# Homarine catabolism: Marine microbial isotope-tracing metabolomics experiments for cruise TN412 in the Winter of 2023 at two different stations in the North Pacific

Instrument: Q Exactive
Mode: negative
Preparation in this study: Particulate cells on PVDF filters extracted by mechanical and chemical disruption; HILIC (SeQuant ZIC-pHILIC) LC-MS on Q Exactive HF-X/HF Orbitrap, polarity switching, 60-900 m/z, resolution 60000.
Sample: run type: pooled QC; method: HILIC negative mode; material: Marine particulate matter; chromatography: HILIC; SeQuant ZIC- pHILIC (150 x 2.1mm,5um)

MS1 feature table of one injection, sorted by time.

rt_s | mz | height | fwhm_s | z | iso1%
978 | 162.893 | 4.9e4 | 12 | - | -
978 | 160.892 | 4.7e4 | 7 | - | -
979 | 238.870 | 8.6e4 | 11 | - | -
979 | 265.910 | 5.6e4 | 26 | - | -
979 | 174.940 | 4.7e4 | 88 | - | -
980 | 61.002 | 2.3e5 | 6 | - | -
980 | 234.872 | 7.9e4 | 9 | - | -
981 | 122.035 | 4.1e5 | 29 | - | -
981 | 104.024 | 8.7e4 | 7 | - | -
981 | 180.077 | 6.8e4 | 6 | - | -
981 | 239.871 | 5.4e4 | 19 | - | -
981 | 143.035 | 5.1e4 | 35 | - | -
981 | 117.045 | 4.9e4 | 32 | - | -
981 | 176.082 | 4.8e4 | 17 | - | -
981 | 199.062 | 4.5e4 | 16 | - | -
981 | 196.063 | 4.4e4 | 10 | - | -
982 | 117.020 | 6.8e4 | 8 | - | -
982 | 155.036 | 4.3e4 | 7 | - | -
983 | 61.017 | 2.6e5 | 13 | - | -
987 | 114.019 | 8.1e4 | 38 | - | -
987 | 87.019 | 4.8e4 | 12 | - | -
988 | 129.030 | 4.3e4 | 16 | - | -
990 | 214.080 | 1.1e5 | 23 | - | -
990 | 61.027 | 5.5e4 | 7 | - | -
991 | 132.019 | 4.9e4 | 41 | - | -
992 | 84.019 | 8.5e4 | 13 | - | -
992 | 123.030 | 4.4e4 | 7 | - | -
993 | 122.071 | 4.3e4 | 15 | - | -
994 | 138.066 | 1.6e5 | 25 | - | -
994 | 169.051 | 5.1e4 | 28 | - | -
994 | 117.020 | 4.8e4 | 15 | - | -
994 | 84.044 | 4.4e4 | 28 | - | -
995 | 73.016 | 5.3e4 | 6 | - | -
996 | 61.005 | 5.4e4 | 5 | - | -
999 | 61.001 | 3.3e5 | 13 | - | -
1000 | 172.062 | 1.4e5 | 24 | - | -
1000 | 255.100 | 4.7e4 | 10 | - | -
1001 | 172.051 | 4.7e4 | 11 | - | -
1001 | 148.062 | 4.5e4 | 13 | - | -
1003 | 191.975 | 5.8e4 | 76 | - | -
1003 | 71.013 | 4.6e4 | 28 | - | -
1005 | 76.987 | 1.6e5 | 4 | - | -
1009 | 134.894 | 6.3e4 | 52 | - | -
1010 | 194.906 | 9.5e4 | 59 | - | -
1011 | 256.911 | 5.8e4 | 10 | - | -
1013 | 304.921 | 5.3e4 | 17 | - | -
1013 | 211.912 | 5.2e4 | 17 | - | -
1013 | 322.919 | 4.5e4 | 55 | - | -
1013 | 61.017 | 3.3e5 | 8 | - | -
1013 | 214.081 | 1.3e5 | 11 | - | -
1013 | 142.962 | 4.8e4 | 14 | - | -
1015 | 133.984 | 1.1e5 | 79 | - | -
1016 | 114.019 | 8.7e4 | 13 | - | -
1018 | 141.965 | 4.8e4 | 37 | - | -
1018 | 98.966 | 4.2e4 | 8 | - | -
1020 | 61.001 | 3.4e5 | 9 | - | -
1021 | 99.925 | 7.1e4 | 42 | - | -
1021 | 61.004 | 5.6e4 | 47 | - | -
1024 | 114.933 | 7.4e4 | 22 | - | -
1025 | 116.024 | 2.1e5 | 15 | - | -
1026 | 256.911 | 4.4e4 | 7 | - | -
1027 | 171.138 | 5.0e4 | 8 | - | -
1028 | 61.001 | 4.1e5 | 49 | - | -
1028 | 87.044 | 3.1e5 | 227 | - | -
1028 | 117.928 | 1.4e5 | 57 | - | -
1028 | 61.027 | 7.7e4 | 22 | - | -
1028 | 158.055 | 5.0e4 | 21 | - | -
1028 | 173.977 | 4.5e4 | 12 | - | -
1029 | 61.017 | 3.3e5 | 5 | - | -
1030 | 96.056 | 1.6e5 | 21 | - | -
1030 | 98.966 | 6.7e4 | 18 | - | -
1030 | 78.918 | 5.9e4 | 33 | - | -
1031 | 137.054 | 6.8e4 | 57 | - | -
1031 | 80.024 | 5.7e4 | 12 | - | -
1031 | 85.003 | 4.9e4 | 20 | - | -
1035 | 94.004 | 1.6e5 | 29 | - | -
1035 | 96.008 | 1.5e5 | 20 | - | -
1035 | 160.062 | 1.5e5 | 30 | - | -
1035 | 83.032 | 6.4e4 | 20 | - | -
1035 | 96.019 | 5.6e4 | 48 | - | -
1035 | 174.974 | 5.2e4 | 55 | - | -
1035 | 115.050 | 5.2e4 | 14 | - | -
1035 | 182.056 | 4.9e4 | 23 | - | -
1035 | 168.077 | 4.3e4 | 23 | - | -
1036 | 108.019 | 4.5e5 | 30 | - | -
1036 | 121.040 | 4.1e5 | 37 | - | -
1036 | 76.987 | 3.9e5 | 18 | - | -
1036 | 186.078 | 3.8e5 | 33 | 1 | 12
1036 | 116.024 | 3.7e5 | 33 | - | -
1036 | 189.078 | 3.5e5 | 32 | 1 | 12
1036 | 149.046 | 3.4e5 | 33 | - | -
1036 | 119.024 | 3.3e5 | 15 | - | -
1036 | 144.056 | 3.0e5 | 20 | - | -
1036 | 133.040 | 2.9e5 | 20 | - | -
1036 | 99.019 | 2.8e5 | 36 | - | -
1036 | 187.062 | 2.8e5 | 20 | - | -
1036 | 67.029 | 2.4e5 | 36 | - | -
1036 | 135.055 | 2.3e5 | 15 | - | -
1036 | 198.078 | 2.2e5 | 25 | - | -
1036 | 108.056 | 2.1e5 | 33 | - | -
1036 | 216.089 | 1.9e5 | 20 | - | -
1036 | 119.060 | 1.8e5 | 13 | - | -
1036 | 150.030 | 1.7e5 | 15 | - | -
1036 | 158.046 | 1.6e5 | 19 | - | -
1036 | 161.083 | 1.6e5 | 20 | - | -
1036 | 76.003 | 1.5e5 | 31 | - | -
1036 | 179.057 | 1.4e5 | 12 | - | -
1036 | 191.057 | 1.4e5 | 7 | - | -
1036 | 127.050 | 1.3e5 | 20 | - | -
1036 | 151.062 | 1.2e5 | 32 | - | -
1036 | 143.035 | 1.2e5 | 15 | - | -
1036 | 205.073 | 1.2e5 | 9 | - | -
1036 | 159.030 | 1.2e5 | 5 | - | -
1036 | 84.027 | 1.1e5 | 32 | - | -
1036 | 119.035 | 1.1e5 | 6 | - | -
1036 | 174.078 | 1.1e5 | 38 | - | -
1036 | 155.036 | 1.1e5 | 6 | - | -
1036 | 94.040 | 1.1e5 | 18 | - | -
1036 | 230.105 | 9.8e4 | 13 | - | -
1036 | 219.088 | 9.8e4 | 4 | - | -
1036 | 200.057 | 9.6e4 | 48 | - | -
1036 | 211.074 | 9.6e4 | 10 | - | -
1036 | 97.003 | 8.7e4 | 41 | - | -
1036 | 199.073 | 8.1e4 | 28 | - | -
1036 | 188.094 | 8.1e4 | 6 | - | -
1036 | 123.030 | 7.9e4 | 15 | - | -
1036 | 217.073 | 7.5e4 | 40 | - | -
1036 | 215.094 | 6.8e4 | 8 | - | -
1036 | 155.045 | 6.7e4 | 31 | - | -
1036 | 96.044 | 6.5e4 | 22 | - | -
1036 | 135.038 | 6.5e4 | 16 | - | -
1036 | 149.082 | 6.4e4 | 7 | - | -
1036 | 153.030 | 6.1e4 | 12 | - | -
1036 | 112.051 | 6.0e4 | 42 | - | -
1036 | 146.046 | 5.9e4 | 22 | - | -
1036 | 201.089 | 5.7e4 | 7 | - | -
1036 | 92.013 | 5.6e4 | 40 | - | -
1036 | 223.074 | 5.6e4 | 12 | - | -
1036 | 220.084 | 5.1e4 | 14 | - | -
1036 | 197.083 | 5.0e4 | 6 | - | -
1036 | 186.067 | 5.0e4 | 10 | - | -
1036 | 189.041 | 4.9e4 | 4 | - | -
1036 | 176.065 | 4.6e4 | 15 | - | -
1036 | 96.032 | 4.4e4 | 16 | - | -
1036 | 137.071 | 4.3e4 | 25 | - | -
1037 | 147.067 | 4.2e5 | 38 | - | -
1037 | 162.067 | 4.0e5 | 41 | - | -
1037 | 160.051 | 2.9e5 | 41 | - | -
1037 | 172.062 | 2.8e5 | 18 | - | -
1037 | 161.046 | 2.7e5 | 33 | - | -
1037 | 146.072 | 2.7e5 | 16 | - | -
1037 | 89.013 | 2.6e5 | 21 | - | -
1037 | 173.083 | 2.4e5 | 17 | - | -
1037 | 137.035 | 2.3e5 | 37 | - | -
1037 | 134.071 | 2.2e5 | 23 | - | -
1037 | 173.046 | 2.2e5 | 20 | - | -
1037 | 190.073 | 1.8e5 | 21 | - | -
1037 | 138.030 | 1.7e5 | 20 | - | -
1037 | 117.020 | 1.7e5 | 32 | - | -
1037 | 135.030 | 1.6e5 | 13 | - | -
1037 | 188.057 | 1.4e5 | 10 | - | -
1037 | 135.067 | 1.4e5 | 30 | - | -
1037 | 79.029 | 1.3e5 | 35 | - | -
1037 | 183.067 | 1.3e5 | 16 | - | -
1037 | 164.082 | 1.3e5 | 29 | - | -
1037 | 228.089 | 1.2e5 | 13 | - | -
1037 | 203.093 | 1.1e5 | 15 | - | -
1037 | 196.062 | 1.1e5 | 11 | - | -
1037 | 169.051 | 9.7e4 | 10 | - | -
1037 | 162.078 | 9.6e4 | 17 | - | -
1037 | 149.035 | 9.0e4 | 8 | - | -
1037 | 126.030 | 8.9e4 | 9 | - | -
1037 | 176.057 | 8.8e4 | 11 | - | -
1037 | 162.030 | 8.8e4 | 22 | - | -
1037 | 237.089 | 8.3e4 | 44 | - | -
1037 | 255.100 | 7.8e4 | 9 | - | -
1037 | 165.041 | 6.9e4 | 20 | - | -
1037 | 119.048 | 6.9e4 | 8 | - | -
1037 | 190.062 | 6.5e4 | 14 | - | -
1037 | 239.105 | 6.4e4 | 26 | - | -
1037 | 232.084 | 6.4e4 | 12 | - | -
1037 | 128.034 | 5.7e4 | 9 | - | -
1037 | 103.029 | 5.7e4 | 25 | - | -
1037 | 153.066 | 5.5e4 | 7 | - | -
1037 | 207.088 | 5.5e4 | 16 | - | -
1037 | 244.084 | 5.0e4 | 14 | - | -
1037 | 125.071 | 4.8e4 | 17 | - | -
1037 | 215.069 | 4.5e4 | 16 | - | -
1037 | 127.014 | 4.3e4 | 12 | - | -
1038 | 98.024 | 3.1e5 | 29 | - | -
1038 | 102.055 | 5.9e4 | 20 | - | -
1038 | 109.003 | 5.6e4 | 29 | - | -
1038 | 126.066 | 5.5e4 | 16 | - | -
1038 | 168.041 | 4.5e4 | 16 | - | -
1039 | 73.016 | 1.2e5 | 31 | - | -
1040 | 61.017 | 3.9e5 | 11 | - | -
1040 | 101.060 | 1.6e5 | 198 | - | -
1040 | 61.027 | 6.6e4 | 16 | - | -
1041 | 61.017 | 2.6e5 | 8 | - | -
1041 | 144.020 | 5.7e4 | 25 | - | -
